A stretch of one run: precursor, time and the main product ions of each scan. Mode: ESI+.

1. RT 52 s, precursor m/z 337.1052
337.106;100
318.123;20
290.121;20
335.214;19
113.065;17
253.085;15
335.127;15
142.018;14
321.062;13
314.069;13
128.067;11
299.029;11
161.109;11
215.107;11
156.070;10
210.954;10
300.123;10
179.087;10

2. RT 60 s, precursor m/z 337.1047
290.048;100
155.079;97
316.670;92
217.036;86
317.071;86
213.055;84
335.185;76
131.014;68
143.056;68
231.118;68
263.155;65
131.982;59
234.983;54
235.066;54
271.160;54
317.004;54
210.035;51
300.105;51

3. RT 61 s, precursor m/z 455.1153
455.116;100
293.067;34
364.035;26
243.957;11
250.096;11
131.016;10
249.057;9
205.098;9
210.115;9
145.052;9
425.084;9
436.165;9
184.098;9
381.039;9
275.754;8
222.112;8
271.991;8
388.035;8

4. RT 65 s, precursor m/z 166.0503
138.054;100
166.052;73
138.030;23
131.049;20
108.041;16
102.973;11
120.014;11
143.993;11
122.057;9
162.012;8
136.920;6
138.994;6
138.885;5

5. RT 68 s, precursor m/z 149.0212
149.023;100
131.002;14
131.995;13
124.970;11
125.988;11
105.037;10
122.022;8
130.089;8

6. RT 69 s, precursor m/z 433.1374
271.081;100
127.040;64
308.096;40
306.990;34
179.048;32
145.052;22
272.085;21
197.043;19
198.971;18
358.444;18
359.083;18
305.981;16
431.105;16
205.059;15
241.072;15
287.071;14
243.087;14
127.000;13

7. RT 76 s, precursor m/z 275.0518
149.021;100
167.029;14
254.054;11
164.984;11
185.064;10
245.192;9
114.092;9
217.757;8
273.164;8
127.045;7
138.053;7
164.069;7
200.982;7
126.057;6
170.954;6
181.039;5
211.073;5
144.064;5

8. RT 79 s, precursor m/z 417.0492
309.028;100
201.009;93
219.016;60
164.987;35
183.000;33
399.186;25
345.144;24
381.169;24
148.111;21
327.037;17
136.082;17
128.047;15
142.046;15
268.068;15
180.072;13
398.105;13
127.044;13
182.949;13

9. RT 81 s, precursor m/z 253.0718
127.039;100
164.987;34
200.997;16
219.026;16
182.998;14
174.107;12
82.064;10
175.031;9
186.006;9
128.042;8
81.032;8
108.045;8
129.072;8
206.082;7
247.012;7
190.081;6
216.068;6
220.020;6

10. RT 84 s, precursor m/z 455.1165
455.116;100
293.062;26
453.087;10
294.078;8
362.112;7
140.064;7
297.100;6
317.278;6
169.002;6
423.086;6
275.057;6
130.083;6
175.042;6
291.009;6
294.130;6
84.079;5
243.996;5
367.097;5

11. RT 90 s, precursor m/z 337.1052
337.107;100
257.095;22
335.123;18
292.086;15
245.046;14
188.074;13
265.051;13
317.045;13
201.042;12
236.012;12
335.281;12
264.105;11
289.055;11
301.182;11
187.086;11
188.030;11
208.077;11
178.914;10

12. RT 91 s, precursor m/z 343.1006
343.099;100
136.063;31
313.201;18
324.152;16
181.048;14
154.086;14
284.144;14
174.183;13
269.048;12
315.118;12
323.157;12
137.047;12
298.145;12
243.106;11
314.158;11
260.980;11
341.193;11
194.923;10

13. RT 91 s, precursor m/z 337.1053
337.104;100
326.080;32
265.032;16
279.760;15
207.015;15
304.987;14
146.974;14
272.160;14
303.737;13
300.054;13
335.168;13
238.999;12
309.906;12
317.043;12
146.052;12
221.062;12
121.048;11
247.000;11

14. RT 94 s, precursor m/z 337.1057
337.108;100
317.076;45
257.085;13
326.081;13
170.081;11
205.092;11
127.037;11
146.036;11
208.060;11
98.057;10
99.039;10
187.026;10
188.067;10
192.920;10
321.087;10
173.109;10
194.104;10
249.150;10

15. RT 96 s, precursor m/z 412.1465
412.145;100
136.061;62
137.068;14
153.049;9
119.036;9
157.008;9
202.987;8
374.932;8
278.078;8
154.062;8
338.151;8
363.413;8
290.021;7
145.094;7
410.093;7
140.065;6
192.988;6
197.094;6

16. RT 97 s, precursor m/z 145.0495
145.050;100
86.096;21
118.059;19
84.961;16
115.144;12
99.045;10
138.986;10
122.983;10
122.019;9
116.987;9
120.027;8
85.029;7
127.039;6

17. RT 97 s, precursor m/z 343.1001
343.101;100
163.079;35
323.153;19
181.047;16
211.076;16
199.036;13
237.083;13
282.083;12
313.990;12
253.041;11
164.061;11
205.098;11
265.050;11
270.006;11
287.064;11
105.035;10
174.984;10
153.040;10

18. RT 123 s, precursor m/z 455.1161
455.119;100
293.066;41
174.077;10
390.067;10
261.060;8
126.058;8
416.067;8
379.088;7
142.035;7
191.067;7
398.104;7
346.058;6
415.078;6
139.003;6
170.027;6
243.019;5
329.059;5
306.991;5

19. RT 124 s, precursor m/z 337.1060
337.106;100
127.038;15
251.050;14
309.014;13
221.054;11
168.063;10
167.061;10
120.078;9
264.931;9
281.014;8
221.033;8
222.044;8
282.082;8
219.014;8
240.086;8
160.104;7
250.082;7
86.029;7

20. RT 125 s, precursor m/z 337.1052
337.107;100
130.065;17
203.986;15
244.955;14
322.128;13
205.042;13
236.007;10
203.014;9
132.080;9
202.057;9
258.061;9
239.042;8
169.007;7
170.126;7
291.178;7
319.316;7
335.344;7
149.011;7

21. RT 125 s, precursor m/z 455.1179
455.116;100
293.063;23
407.105;10
452.014;9
376.209;8
406.095;8
409.082;8
352.046;7
166.068;6
241.082;6
194.052;5
443.145;5
133.045;5
170.051;5
294.060;5
248.116;5
379.152;5
186.042;5

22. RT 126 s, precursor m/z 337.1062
337.105;100
317.074;15
258.054;14
264.076;14
299.110;14
244.959;13
327.104;13
230.003;12
326.085;12
145.051;11
188.058;11
300.019;11
314.341;11
97.027;10
196.929;10
242.966;10
260.116;10
153.033;9

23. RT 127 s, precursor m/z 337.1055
337.104;100
219.982;16
261.006;13
223.048;11
273.142;11
309.024;10
214.001;9
290.007;8
172.043;7
214.179;7
136.068;7
247.020;7
185.068;7
216.117;7
233.958;7
263.008;7
311.121;7
189.067;6

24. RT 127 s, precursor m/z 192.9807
192.978;100
124.041;19
164.981;18
117.025;15
174.050;14
148.989;14
165.984;13
170.983;13
181.019;12
134.994;10
146.978;10
183.016;10
123.963;9
144.958;8
107.957;5

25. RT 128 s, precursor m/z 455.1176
455.119;100
293.065;20
294.067;12
351.100;11
342.089;5
362.891;5
152.999;5
164.987;5
238.981;5
216.995;4
343.971;4
229.080;4
328.022;4
293.866;4
299.147;4
269.026;4
356.109;4
368.043;4

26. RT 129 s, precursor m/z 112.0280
112.028;100
93.020;41
99.022;35
88.027;19
102.027;14
84.017;10
85.024;8

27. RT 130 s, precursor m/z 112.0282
112.028;100
93.018;22
99.022;9
75.007;9
97.021;8
97.013;7
106.029;6
97.079;5

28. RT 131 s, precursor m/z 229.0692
229.067;100
209.058;9
147.033;9
211.918;8
116.108;7
131.071;6
204.967;6
214.073;6
202.059;5
176.957;5
139.040;4
181.951;4

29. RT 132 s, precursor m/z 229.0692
229.069;100
181.954;12
213.005;12
164.937;9
211.076;9
225.038;9
109.028;8
119.000;8
175.039;8
153.020;6
196.004;6
209.058;6
124.007;4

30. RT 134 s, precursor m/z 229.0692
229.072;100
93.019;14
154.939;12
175.039;12
161.961;11
181.956;10
130.999;9
176.043;8
117.935;8
105.038;7
209.058;6

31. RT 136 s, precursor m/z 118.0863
118.087;100
101.025;15

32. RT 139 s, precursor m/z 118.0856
118.086;100
118.050;10
116.973;4

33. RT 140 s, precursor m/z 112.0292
112.029;100
99.021;13
108.024;12
102.024;10
88.018;7
110.012;7
90.933;6

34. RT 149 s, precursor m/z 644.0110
644.015;100
515.595;21
159.066;21
641.183;18
303.955;15
436.019;15
263.062;14
262.012;12
387.033;12
284.044;12
285.024;12
595.035;12
498.001;11
620.718;11
309.985;10
287.032;10
591.626;10
593.086;10

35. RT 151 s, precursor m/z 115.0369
115.036;100
112.531;17
104.524;11
112.498;9
94.515;8
105.032;6
113.537;4

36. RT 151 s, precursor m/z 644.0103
644.013;100
159.065;29
455.108;18
374.832;15
391.320;11
457.500;11
152.041;11
160.064;10
343.997;10
536.008;10
373.030;9
606.789;9
127.038;8
91.038;8
137.044;8
483.399;8
211.047;7
433.094;7

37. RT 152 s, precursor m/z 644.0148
644.020;100
534.629;16
432.452;16
355.040;14
248.950;13
627.283;13
527.055;13
604.896;11
553.071;11
535.008;10
549.987;10
567.137;10
254.878;10
324.010;9
363.942;9
510.177;9
532.935;9
295.039;9

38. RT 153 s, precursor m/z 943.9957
943.997;100
843.037;17
722.963;13
699.196;12
792.366;12
747.092;11
735.694;11
729.862;10
841.029;10
726.437;10
386.006;9
295.063;8
414.164;8
537.423;8
757.786;8
782.481;8
456.131;8
555.068;8

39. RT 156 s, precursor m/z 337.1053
337.108;100
131.000;10
177.005;9
263.005;8
264.878;8
288.997;7
152.007;6
196.931;6
226.159;6
136.060;6
301.146;5
120.086;5
145.057;5
219.974;5
294.994;5
320.092;5
271.896;4
330.156;4

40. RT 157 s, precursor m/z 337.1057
337.102;100
257.030;11
335.204;10
244.955;9
248.891;8
145.053;8
162.074;8
273.212;8
290.054;8
245.099;7
293.018;7
138.975;6
229.032;6
153.158;6
245.930;5
277.220;5
184.956;5
246.993;5

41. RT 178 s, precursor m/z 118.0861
118.088;100
100.112;12
81.032;8

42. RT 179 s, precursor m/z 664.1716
664.171;100
437.155;40
566.191;40
293.101;18
177.036;17
567.199;9
184.095;8
231.040;7
438.164;7
548.182;7
142.086;6
549.179;6
568.189;6
335.087;5
261.118;4
439.145;4
259.115;4
209.007;4

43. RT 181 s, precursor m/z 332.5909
284.105;100
149.057;65
130.051;60
261.128;49
247.084;28
142.084;27
177.035;27
294.099;22
130.035;21
260.115;17
84.046;16
291.083;16
219.081;15
252.080;14
253.172;14
268.175;14
275.091;14
146.964;14

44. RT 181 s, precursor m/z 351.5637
287.042;100
280.063;67
84.043;61
238.052;61
136.038;48
287.004;46
264.999;45
257.082;44
149.011;43
168.057;41
349.059;41
255.090;40
283.032;39
193.023;38
257.044;38
192.126;36
259.041;36
149.051;35

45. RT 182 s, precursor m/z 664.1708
664.171;100
437.153;40
566.197;40
231.042;11
177.030;10
567.198;9
293.098;7
184.099;7
175.055;6
535.133;5
566.122;5
261.134;5
491.151;4
295.090;4
438.154;4
359.109;4
153.065;4
568.194;4

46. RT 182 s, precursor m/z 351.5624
280.064;100
114.044;58
270.128;54
317.090;54
278.029;51
320.053;49
208.048;47
223.108;47
153.039;46
164.106;46
207.012;46
257.072;46
136.061;44
224.094;44
285.128;44
238.030;42
331.129;42
172.951;41

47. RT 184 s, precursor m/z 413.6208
365.128;100
118.086;62
356.124;59
252.092;55
405.107;50
245.098;45
125.080;40
304.107;37
159.076;35
411.265;34
208.057;34
310.115;34
402.158;34
184.092;31
309.096;30
261.998;29
293.105;29
99.047;29

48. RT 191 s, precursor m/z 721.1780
721.184;100
127.039;74
231.049;53
235.021;52
289.084;39
397.119;32
628.139;22
398.114;21
703.182;19
424.062;19
177.032;17
575.132;15
148.077;14
217.084;14
192.063;13
424.018;13
566.954;13
705.181;13

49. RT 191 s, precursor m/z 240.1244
240.121;100
193.046;12
126.059;11
108.040;11
231.018;9
127.043;8
167.009;7
164.988;6
123.067;6
160.076;6
166.072;6
204.059;6
109.049;6
140.070;6
163.078;6
232.075;5
123.045;5
168.081;5

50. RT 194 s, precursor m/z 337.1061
337.104;100
127.040;20
116.070;19
335.131;19
246.040;18
316.684;18
335.162;18
279.131;18
240.035;17
313.124;17
322.964;17
329.173;17
200.032;16
319.144;15
121.064;15
187.110;15
96.044;14
136.095;14

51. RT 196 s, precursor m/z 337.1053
337.104;100
335.154;36
127.042;21
272.707;17
317.124;16
213.027;14
177.099;13
234.116;13
276.071;13
140.072;12
89.041;12
132.076;12
258.106;11
315.663;11
331.162;11
329.167;11
142.091;11
227.108;10

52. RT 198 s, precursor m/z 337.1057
337.110;100
204.071;19
335.137;18
275.077;17
318.153;15
307.084;14
170.063;13
174.057;13
192.068;13
299.119;13
191.122;12
210.073;12
312.046;12
139.091;11
143.060;11
277.117;11
320.077;11
104.041;10

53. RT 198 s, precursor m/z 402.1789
240.123;100
241.126;16
402.176;8
126.057;7
400.217;7
229.157;7
129.103;6
400.147;6
193.136;4

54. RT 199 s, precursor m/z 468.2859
468.281;100
369.216;49
169.133;27
272.159;23
197.128;19
466.184;11
126.056;8
84.046;8
463.883;7
465.200;7
127.040;6
465.512;6
450.188;6
222.075;6
296.119;6
198.134;6
443.139;6
306.056;5

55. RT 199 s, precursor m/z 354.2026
354.203;100
336.194;14
352.172;13
352.154;10
120.078;9
313.668;8
147.098;8
148.113;7
173.077;7
148.082;7
116.076;6
205.081;6
308.199;6
159.091;6
293.120;6
189.129;6
222.117;5
241.012;5

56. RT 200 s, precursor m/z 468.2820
468.282;100
369.216;36
197.127;31
169.136;24
466.210;22
272.163;21
369.183;16
126.056;15
145.052;15
369.155;12
262.129;11
370.220;10
385.165;9
456.224;9
294.189;9
248.093;9
181.044;8
291.226;8

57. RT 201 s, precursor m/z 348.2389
348.239;100
127.038;45
136.064;31
187.058;22
169.126;20
329.112;17
169.076;12
330.135;11
128.043;10
346.128;10
220.107;9
123.116;9
159.097;9
212.079;9
193.083;9
158.090;8
341.187;8
153.054;8

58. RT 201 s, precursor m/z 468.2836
468.280;100
369.215;33
169.137;24
466.191;23
197.131;22
452.208;19
201.081;16
286.116;16
85.029;14
110.072;14
303.134;14
466.122;14
143.124;13
177.034;12
253.069;12
195.092;12
278.698;12
142.045;12

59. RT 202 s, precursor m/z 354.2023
354.203;100
136.063;37
255.139;22
240.138;20
336.201;19
338.181;19
199.045;18
120.079;17
150.128;17
304.187;17
352.185;17
140.083;16
156.029;16
96.043;15
167.112;14
245.098;14
229.138;14
311.139;14

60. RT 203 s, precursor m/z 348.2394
348.240;100
123.116;16
346.136;10
332.113;8
329.121;6
127.044;6
268.107;6
339.083;6
346.185;6
170.062;6
169.130;6
328.146;5
328.165;5
324.179;5
134.060;5
86.058;4
142.036;4
173.133;4

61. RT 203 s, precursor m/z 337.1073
337.107;100
263.007;16
276.146;13
209.139;11
104.051;10
136.078;10
265.109;10
270.082;10
271.184;10
113.036;9
238.095;9
248.096;9
120.081;8
244.142;8
335.118;8
277.109;7
319.162;7
243.872;7

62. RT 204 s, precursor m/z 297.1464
297.148;100
236.127;22
242.771;17
295.195;15
164.982;13
136.061;12
220.994;12
167.044;12
277.087;12
274.061;11
165.056;11
171.065;11
86.088;10
231.093;10
143.118;10
189.054;10
115.033;9
164.093;9

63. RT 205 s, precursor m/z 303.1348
195.094;100
144.103;23
207.092;23
270.750;23
274.889;20
140.052;19
236.082;19
220.117;18
285.128;17
301.153;17
111.044;16
298.122;16
166.089;16
224.096;16
108.040;15
132.100;15
134.064;15
259.240;15

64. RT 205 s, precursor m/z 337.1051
337.107;100
214.137;14
317.099;12
201.078;12
271.176;12
335.160;12
300.112;11
330.933;11
325.072;11
84.081;10
95.927;10
169.083;10
244.099;10
283.141;10
240.130;10
281.013;10
168.990;9
223.064;9

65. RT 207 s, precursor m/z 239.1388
221.132;100
239.137;80
175.125;55
154.077;18
91.999;17
204.103;16
222.132;16
220.084;15
113.028;14
222.118;12
225.930;12
156.067;11
199.078;11
195.019;11
223.138;11
224.087;10
107.034;9
129.103;9

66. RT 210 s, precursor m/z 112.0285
112.030;100
84.016;23
98.008;13
93.019;10

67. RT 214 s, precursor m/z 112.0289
112.028;100
93.020;47
99.018;29
84.012;26
106.026;8
88.997;5

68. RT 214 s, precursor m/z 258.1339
212.130;100
131.001;25
213.127;24
149.015;23
184.997;17
223.057;17
184.138;13
231.077;11
196.034;11
148.049;10
204.141;10
185.030;9
164.010;9
167.021;8
184.002;8
97.070;8
198.104;8
212.086;8

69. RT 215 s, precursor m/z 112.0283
112.028;100
99.023;17
77.017;10
110.015;9
106.029;9
79.997;7

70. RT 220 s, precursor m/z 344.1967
344.195;100
160.042;10
180.100;8
115.032;7
168.064;7
327.159;7
242.081;6
261.130;6
117.060;6
129.102;6
280.111;6
281.133;6
333.206;6
182.126;6
312.109;6
86.095;5
118.063;5
227.139;5

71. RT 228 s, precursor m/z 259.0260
130.999;100
223.048;78
212.128;73
184.991;64
166.976;58
203.007;52
112.091;51
169.027;40
180.093;38
223.013;38
110.062;36
189.054;36
202.006;35
128.068;31
130.047;30
229.050;30
108.049;28
243.088;28

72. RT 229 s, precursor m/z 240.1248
126.053;100
180.105;90
193.133;61
238.106;30
120.080;28
210.037;28
164.968;26
223.122;25
125.058;24
167.076;23
127.057;22
151.085;22
221.039;18
87.042;16
137.073;16
227.032;16
234.999;16
221.118;12

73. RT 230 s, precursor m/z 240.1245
240.127;100
126.054;26
203.033;12
130.128;10
212.068;9
128.985;8
149.016;7
213.100;5
194.082;4
198.067;4

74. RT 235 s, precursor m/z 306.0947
306.097;100
304.125;17
250.183;16
185.048;15
277.100;15
188.062;14
274.105;14
150.011;14
304.073;14
216.099;13
116.070;13
170.120;12
214.083;12
193.041;11
247.093;11
255.015;11
138.056;11
154.128;10

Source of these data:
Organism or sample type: Mus musculus
Mass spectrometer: Bruker impact HD (Q-TOF)
Time: embryonic day 17.5
Material: maternal liver
Study: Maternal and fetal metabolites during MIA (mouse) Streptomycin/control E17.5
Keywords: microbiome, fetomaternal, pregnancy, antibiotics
